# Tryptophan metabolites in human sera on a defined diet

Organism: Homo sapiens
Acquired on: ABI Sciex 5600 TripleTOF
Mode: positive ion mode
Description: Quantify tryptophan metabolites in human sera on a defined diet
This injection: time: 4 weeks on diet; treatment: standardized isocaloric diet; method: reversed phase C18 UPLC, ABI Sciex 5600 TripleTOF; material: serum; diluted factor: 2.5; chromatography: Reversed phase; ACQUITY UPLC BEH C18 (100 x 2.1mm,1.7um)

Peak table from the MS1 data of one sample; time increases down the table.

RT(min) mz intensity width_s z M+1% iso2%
11.04 126.975 3.6e2 37 - - -
11.04 135.129 2.5e2 11 - - -
11.04 326.220 2.0e2 21 - - -
11.04 237.133 1.7e2 21 - - -
11.04 141.000 9.7e1 16 - - -
11.04 145.968 7.5e1 28 - - -
11.08 278.202 5.7e2 30 - - -
11.08 194.135 5.7e2 11 - - -
11.08 155.121 5.2e2 11 - - -
11.08 130.062 4.9e2 18 - - -
11.08 355.148 4.7e2 18 - - -
11.08 279.187 4.2e2 28 - - -
11.08 171.118 3.9e2 9 - - -
11.08 140.082 3.8e2 14 - - -
11.08 210.132 3.8e2 25 - - -
11.08 142.136 3.7e2 14 - - -
11.08 124.097 3.7e2 18 - - -
11.08 181.142 3.6e2 14 - - -
11.08 109.110 3.1e2 14 - - -
11.08 186.974 2.7e2 11 - - -
11.08 268.218 2.3e2 16 - - -
11.08 123.092 2.1e2 14 - - -
11.08 221.138 2.1e2 16 - - -
11.08 150.143 2.0e2 21 - - -
11.08 117.968 1.9e2 11 - - -
11.08 172.117 1.8e2 18 - - -
11.08 330.301 1.6e2 11 - - -
11.08 142.979 1.4e2 37 - - -
11.08 138.992 1.4e2 14 - - -
11.08 447.345 1.4e2 12 - - -
11.08 281.202 1.3e2 16 - - -
11.08 157.981 7.5e1 14 - - -
11.12 296.291 6.5e2 18 - - -
11.12 347.293 6.4e2 11 - - -
11.12 188.147 4.4e2 21 - - -
11.12 337.287 2.9e2 9 - - -
11.12 366.266 1.3e2 37 - - -
11.12 85.947 7.1e1 23 - - -
11.16 335.221 4.5e2 18 - - -
11.16 392.331 3.3e2 25 - - -
